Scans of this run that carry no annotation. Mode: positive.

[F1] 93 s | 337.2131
very strong: 59.0632,337.2151
medium: 172.1164,215.1444,279.0929
weak: 116.0537,163.1141

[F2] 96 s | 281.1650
very strong: 149.0231,150.0251,151.0276
strong: 207.0900,281.1644
medium: 121.0285,205.0842,206.0858
weak: 122.0290

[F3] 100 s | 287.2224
very strong: 270.2090
strong: 69.0737,111.1143,161.0950,199.1650,203.1354,245.1517,269.1892,270.2791
medium: 142.0910,165.1292,201.0698,227.1352,269.1793

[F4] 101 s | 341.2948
very strong: 184.1098,219.1373,341.2938
strong: 135.0804,149.0594,212.1421,268.2045
medium: 107.0500,121.0263,135.0455,163.1106,228.0899,323.3043,324.2650

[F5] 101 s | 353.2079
very strong: 293.1789,353.2108
strong: 149.0599,338.2653
medium: 121.0244,135.0832,161.0965,175.1101,189.1294,241.1687,267.1393,323.2584
weak: 74.0992,231.1360

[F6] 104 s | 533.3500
very strong: 533.3463
medium: 59.0630,392.2863,431.1805,451.1731,472.1810,492.2365
weak: 97.0622,255.1156,255.2921,292.3041,392.3065,475.3001,489.1841

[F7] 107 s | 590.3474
very strong: 493.4075,510.4232,510.4492,532.3441,573.4017
strong: 133.0828,177.1071,447.2464,473.2758,530.1783,573.4295
medium: 88.1113,209.1126,247.2039

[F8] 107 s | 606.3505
very strong: 606.3494
medium: 147.0464,191.0741,409.2265
weak: 103.0216,145.0678,189.0938,221.0820,235.0993,279.1264,311.2966,328.3241,367.1891,571.3120

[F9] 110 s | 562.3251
very strong: 562.3229
strong: 365.1983
medium: 145.0670,147.0461,527.2856
weak: 103.0208,189.0936,191.0733,221.0826,235.1029,265.1073,502.1875,502.2721,503.2374

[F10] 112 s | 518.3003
very strong: 518.3006
strong: 321.1716
medium: 145.0667,189.0949,233.1181,457.2065,459.2469,483.2600
weak: 147.0475,159.0637,191.0725,313.2713,381.3004,501.2774

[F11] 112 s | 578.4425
very strong: 282.2780,300.2900,457.2033,518.2535,578.4408
medium: 252.2657,265.2584,517.1706

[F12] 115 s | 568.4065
very strong: 510.3559
strong: 184.0725,568.4080
weak: 492.3496

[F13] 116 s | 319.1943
very strong: 319.1915
weak: 59.0643,104.9971,110.9766,151.0928,155.1427,159.0481,161.0578,167.0423,221.0748,222.0880,235.1019,263.1302,302.2610

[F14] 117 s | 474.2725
very strong: 189.0927,277.1466,474.2728
strong: 367.2010
medium: 103.0216,145.0636,147.0455,221.0807,235.0976,415.2642,439.2349,439.3069
weak: 101.0404,457.2383

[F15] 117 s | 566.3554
very strong: 566.3579
strong: 367.2795,508.3050
medium: 59.0647,508.3242
weak: 149.0233,184.0732,327.2442,445.1920,548.3136

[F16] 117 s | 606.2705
very strong: 546.2518
strong: 457.2038,503.2189,518.2583,548.3713,606.2684
medium: 184.0771,311.3076,321.2062,457.2368,473.2735,489.2356,532.3441,548.3906

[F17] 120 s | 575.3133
very strong: 575.3110
strong: 149.0243,279.1597,280.1614,297.2415,532.3323
medium: 59.0656,205.0858,206.0837,301.1446,426.3527,493.3576,517.2886,533.3189

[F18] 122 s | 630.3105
very strong: 630.3112
strong: 527.2073,532.3398
medium: 473.2808,510.3712,548.3021,548.3218,570.2852
weak: 203.0042,304.0228,445.2069,489.2301,489.2543,595.1542

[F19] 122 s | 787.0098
very strong: 532.3358
strong: 473.2635,787.0147
medium: 533.3453

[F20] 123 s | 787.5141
very strong: 532.3359
strong: 473.2614,533.3405,787.5190
medium: 474.2700
weak: 104.1062

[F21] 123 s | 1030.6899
very strong: 1030.6819
medium: 532.3469,1019.6960
weak: 104.1072,492.3421,510.3648,532.3211,533.3577,548.3022,970.4855,1019.7221,1019.7656,1020.7267,1027.4091

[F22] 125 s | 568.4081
very strong: 510.3555
strong: 568.4073
medium: 184.0722,492.3428

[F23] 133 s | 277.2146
very strong: 277.2185
medium: 98.9744,133.0647,135.0843,149.0903,151.0735,157.0173,158.0086,161.0936,165.0897,175.1139,203.1437,217.0434,235.1736

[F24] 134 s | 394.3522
very strong: 195.1232,377.2612,377.3247
strong: 133.0841,353.2316
medium: 89.0578,177.1107,292.2211,295.1859,303.2016,353.1458,359.2666
weak: 165.1568,359.2145

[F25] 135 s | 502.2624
very strong: 441.2107
strong: 485.3474,485.3672
medium: 88.1152,109.0590,161.9636,359.2001,401.2652,441.1868,442.1790,459.2115,459.2508

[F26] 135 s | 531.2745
very strong: 531.2782
strong: 119.0851
medium: 133.0634,253.1751,397.2058,411.1936,472.2865
weak: 59.0620,275.2747,473.2562

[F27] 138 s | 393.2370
very strong: 376.2613
strong: 393.2388
medium: 149.0238,150.0233,302.1871
weak: 293.1859,311.1748

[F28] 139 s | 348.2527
very strong: 331.2852,348.2549
strong: 281.2507,307.2660,313.2643,330.9962
medium: 85.1034,113.0568,177.0039,239.2410,313.1631,313.2038,331.1412,331.1900

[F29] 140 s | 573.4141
very strong: 453.1860
medium: 59.0604,295.1132,317.1968,513.1459,513.1691,514.2728
weak: 294.3124,295.1623

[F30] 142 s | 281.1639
very strong: 149.0232,150.0255,151.0272
strong: 207.0906,281.1659
medium: 122.0313,206.0906
weak: 123.0336,205.0842

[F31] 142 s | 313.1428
very strong: 91.0548,149.0216,313.1399
strong: 205.0838
medium: 59.0620,295.1933
weak: 65.0409,155.1066,163.1529,268.2536,296.2632

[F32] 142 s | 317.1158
very strong: 317.1154
strong: 256.9648
medium: 300.2557
weak: 59.0671,98.9770,102.1305,154.9336,161.1310,229.1720,257.9653,258.0616,268.2397,282.1728,282.2522

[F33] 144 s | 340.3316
very strong: 59.0628,282.2796
medium: 305.2536,322.2796,323.1932,323.2903
weak: 102.1318,287.2744,322.2122

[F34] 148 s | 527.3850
very strong: 527.3835
medium: 184.0719,186.0817
weak: 104.1025,125.0079,185.0724,327.2219,344.3161,466.2308,466.2531,507.3427,507.3633,509.3586,510.3929

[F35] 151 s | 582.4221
very strong: 524.3724
strong: 582.4261
medium: 184.0753,300.2899,304.1478,327.2284,506.3685
weak: 302.1472,303.1455,461.2248,520.2581

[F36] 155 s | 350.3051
very strong: 350.3080
strong: 333.2986
medium: 315.2090,315.2754
weak: 71.0644,88.1148,89.0643,135.0852,164.9268,259.1630,292.2626,315.1425,315.9386,333.1655

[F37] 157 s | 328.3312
very strong: 59.0628,328.3327
medium: 270.2801,310.3118,311.2982

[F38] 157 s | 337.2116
very strong: 59.0626,337.2122
medium: 279.0934

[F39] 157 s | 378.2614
very strong: 100.1122,378.2570
strong: 257.9586,295.1750,337.3003,361.3252
medium: 83.0842,255.9883,256.9571,262.0454,336.1958,361.2471
weak: 294.1441,322.1797

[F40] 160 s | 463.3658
very strong: 463.3699
strong: 403.2101
medium: 88.1137,405.2830
weak: 59.0626,342.0253,445.3966

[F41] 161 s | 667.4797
very strong: 667.4783
medium: 89.0583,658.9680
weak: 133.0805,175.0898,177.1100,184.0849,221.1416,313.3193,557.2521,581.2280,605.2170,659.0010,665.3578

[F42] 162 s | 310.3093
very strong: 310.3113
strong: 293.1751
medium: 149.0247,191.1181,205.0850,250.1710,265.1809,280.3005,292.3069,293.1956
weak: 97.1026,227.1039,228.2284,292.2642

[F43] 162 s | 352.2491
very strong: 74.0987,352.2526
medium: 59.0645,121.0965,149.0178,279.0960,310.2722,317.2361,317.2801,335.3115
weak: 279.0853,334.3314,335.2999

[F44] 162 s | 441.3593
very strong: 321.2093,383.3094,441.3598
medium: 59.0616,88.1126,88.1222,89.1126,293.1383,323.2322,355.2724,370.3014,381.2297
weak: 119.0481,380.9542

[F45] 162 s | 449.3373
very strong: 449.3377
strong: 59.0630
medium: 348.2262
weak: 148.1250,413.3281,431.3472

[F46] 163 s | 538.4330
very strong: 502.4623
strong: 184.0732
medium: 480.2639
weak: 363.3172,397.3175

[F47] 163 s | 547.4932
very strong: 460.3900,547.4890
strong: 88.1128
medium: 268.3017,269.3011,292.2038,301.1341,487.2625,530.3801
weak: 311.2949,404.2618,487.1472

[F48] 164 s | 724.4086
very strong: 724.4097
medium: 88.1114,637.3526,662.2146,664.4611,715.9521,716.4281
weak: 88.1228,502.4587,715.9314

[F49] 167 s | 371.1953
very strong: 354.3436
strong: 59.0625,88.1126,371.2007
medium: 109.1045,111.0417,129.0512,165.1594,268.2661,310.3249,310.9406,353.3262,353.3500
weak: 241.1777

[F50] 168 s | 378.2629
very strong: 100.1114,378.2674
strong: 83.0892,218.0543
medium: 173.1183,251.1356,255.9710,256.9648,257.9689,262.0439,343.2165,360.3377,361.1902,361.3336

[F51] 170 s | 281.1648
very strong: 149.0227,150.0257,151.0274
strong: 207.0918,281.1640
medium: 121.0288,122.0338,205.0832,206.0880
weak: 239.1462

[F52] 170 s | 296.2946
very strong: 149.0230,296.2953
strong: 205.0855,279.1585
weak: 121.0275

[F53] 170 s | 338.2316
very strong: 59.0623
strong: 60.0653,60.0832,320.2984
medium: 69.0748,121.1035,228.2392,237.1307,280.0918,280.1001,303.3207,320.2477,321.2892,321.3127

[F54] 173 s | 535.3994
very strong: 535.4016
strong: 526.8942
medium: 133.0848,256.2995,257.3053,414.7643
weak: 89.0573,177.1085,199.1277,221.1381,313.2988,363.3287,394.3486,518.3784

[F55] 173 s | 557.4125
very strong: 557.4203
medium: 89.0621,133.0886,365.2090,372.2212,483.2014,548.8914
weak: 221.1404,277.1961,279.0863,301.1367,371.2420,453.2095,548.9094

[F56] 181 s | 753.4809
very strong: 744.9697,753.4838
medium: 291.2231,480.7776,681.9185,745.4676
weak: 121.0679,247.1990,256.2930

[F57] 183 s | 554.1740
very strong: 355.0702,371.1021
strong: 223.0632,266.9987,281.0497,554.1758
medium: 207.0316,256.3023,297.0855,537.1482,537.4394
weak: 519.1326

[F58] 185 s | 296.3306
very strong: 149.0231
strong: 205.0874,279.1588,296.3316
weak: 121.0282

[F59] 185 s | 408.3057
very strong: 149.0229,250.1752,408.3091
strong: 221.1750,266.1776,391.2840,391.3000,406.2893
medium: 167.0362,206.1469,251.0517,362.2938,362.3109,373.3122

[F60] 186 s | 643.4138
very strong: 634.9039,643.4166
medium: 247.2031,563.3125,571.8429,635.4038
weak: 165.0927,291.2293,365.1370

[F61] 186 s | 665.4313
very strong: 656.9175,665.4296
medium: 291.2326,593.8534,657.4262
weak: 165.0910,247.2061,648.4006

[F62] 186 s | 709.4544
very strong: 700.9403,709.4550
medium: 184.0751,291.2254,697.4078,701.4366
weak: 247.2085,453.1700,521.2394,659.2980,691.2160

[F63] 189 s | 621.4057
very strong: 612.8902,621.4049
medium: 291.2306,366.3353,549.8121,613.3877
weak: 247.2057,549.8350,565.3035

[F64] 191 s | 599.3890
very strong: 590.8759,599.3912
medium: 165.0932,460.4149,527.8046
weak: 71.0883,121.0655,209.1175,220.1775,291.2318,301.1309,519.3043,597.2673

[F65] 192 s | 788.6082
very strong: 443.2679,444.2712,603.5333,728.5446
strong: 309.2079,310.2122,636.4926,654.4977
medium: 184.0729,383.2434,384.2512,402.2578,727.5327,771.5803

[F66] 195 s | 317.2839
very strong: 163.1095
strong: 135.0788
medium: 107.0486,149.0948,268.2294,317.2855
weak: 256.9611

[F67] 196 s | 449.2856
very strong: 59.0628,367.2841,449.2889
strong: 389.2625
medium: 104.9905,315.2305

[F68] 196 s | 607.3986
very strong: 301.1407,329.2459,607.3909
strong: 323.2169,473.2248,547.2581
medium: 279.1605,323.2357,329.1560,329.3408,391.2147
weak: 547.1616

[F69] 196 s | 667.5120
very strong: 667.5178
strong: 309.2091
medium: 323.2292,607.4899,607.5128,631.6247
weak: 282.3195,301.1285,309.2617,383.2370,383.2739,413.2591,607.1875,607.5361

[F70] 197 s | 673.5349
very strong: 329.2405,673.5364
medium: 227.1277,282.3236,328.2143,367.2768,367.2987,381.2249,389.2726,395.2950,399.2270,560.0566,613.5234,664.9358

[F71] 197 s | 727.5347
very strong: 667.5164
strong: 309.2104,443.2683
medium: 301.1448,342.3759,383.2577,413.2682,443.2489,607.4949,727.5302
weak: 323.2267,449.3626

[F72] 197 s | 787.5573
very strong: 443.2536,443.2736,727.5421,787.5618
strong: 309.2068,503.1872,503.2083
medium: 653.5277,727.4649

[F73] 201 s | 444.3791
very strong: 59.0628,444.3794
medium: 310.2098,427.3737
weak: 185.1202,309.2107,324.2383,384.2604,427.3062,427.3398

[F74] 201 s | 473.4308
very strong: 88.1137,413.2530,413.2817,473.4253
strong: 59.0611,88.1208,301.1370,413.2111,414.2532,415.4017
medium: 102.1242,263.1943,295.1673,417.2405

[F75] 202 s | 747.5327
very strong: 747.5355
medium: 739.0175
weak: 59.0646,177.1104,221.1361,265.1603,282.1942,309.1995,356.3752,356.3832,357.3779,357.3947,739.0388,745.1517

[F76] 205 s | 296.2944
very strong: 149.0228
strong: 205.0844,279.1595,296.2941

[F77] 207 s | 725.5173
very strong: 335.1248,413.2678,530.4891,725.5168
strong: 473.9057,529.9883,717.0179
medium: 270.3134,363.3233,474.4062,474.4457,529.9655,627.5234,707.4531

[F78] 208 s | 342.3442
very strong: 301.1408
strong: 59.0629,284.2947
medium: 282.3186,324.3260,324.3627

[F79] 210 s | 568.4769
very strong: 568.4849
strong: 284.2946,285.2974,551.4517
medium: 270.3271,285.1690,357.3301,467.4848,551.4822
weak: 102.1260,256.3152,327.1976,327.2120,532.3304

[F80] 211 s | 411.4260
very strong: 411.4319
strong: 324.3256
medium: 140.1438,257.2568,394.3051
weak: 59.0630,88.1122,144.1408,149.0214,151.0255,186.1890,298.3199,355.2309,394.2849

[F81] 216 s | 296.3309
very strong: 149.0233,296.3316
strong: 279.1596
medium: 205.0860
weak: 121.0287

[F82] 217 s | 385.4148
very strong: 88.1135
strong: 298.3116,385.4129

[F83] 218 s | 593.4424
very strong: 296.3295,593.4410
medium: 133.0860,177.1103,298.3105,584.9225
weak: 221.1387

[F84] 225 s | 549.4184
very strong: 489.2555,549.4182
strong: 270.3150,271.3201,317.1060,540.9001
medium: 133.0845,204.9804,271.2763,335.1117,406.2481
weak: 177.1101,270.2767,540.9274

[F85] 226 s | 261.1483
very strong: 98.9786
strong: 99.9784,107.0488,135.0804,140.0082,158.9988,159.0341,159.9990,201.0300
medium: 59.0653,107.0564,107.0724,160.0383,200.0207

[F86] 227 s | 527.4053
very strong: 527.4043
strong: 518.8891
medium: 89.0581,133.0860,221.1398,413.2520,414.2885,469.4206
weak: 71.0619,83.0866,177.1075,199.1274,270.3311,503.2958

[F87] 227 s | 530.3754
very strong: 530.3783
strong: 473.9167
medium: 74.1023,140.1418,377.1346,443.3055,474.4096,481.3824,489.2598
weak: 58.0664,74.0965,140.1037,474.4361

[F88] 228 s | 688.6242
very strong: 298.3458,688.6197
strong: 298.3127
medium: 391.2815,393.2885
weak: 149.0223,392.2863

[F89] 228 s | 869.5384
very strong: 479.2692
strong: 869.5278
medium: 413.2741,479.3569

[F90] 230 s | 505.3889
very strong: 505.3893
strong: 496.8671
medium: 496.8884
weak: 89.0569,89.0693,115.0830,133.0815,309.1889,362.2106,362.2301,370.7278,459.2809,487.4203,488.4142

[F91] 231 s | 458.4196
very strong: 402.2283
strong: 88.1104,346.1613,398.2987,401.2236,423.4030
medium: 153.0164,290.1109,315.1790,345.1769,423.2360,441.2644,441.3265,441.3445

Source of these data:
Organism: Mus musculus
Study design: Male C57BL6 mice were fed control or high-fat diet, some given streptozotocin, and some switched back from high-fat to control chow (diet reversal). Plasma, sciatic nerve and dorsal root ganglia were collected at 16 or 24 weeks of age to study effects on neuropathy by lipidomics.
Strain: C57BL/6
Treatment: high-fat diet, diet reversed to control
Time: 24 weeks of age
Material: sciatic nerve
Dataset: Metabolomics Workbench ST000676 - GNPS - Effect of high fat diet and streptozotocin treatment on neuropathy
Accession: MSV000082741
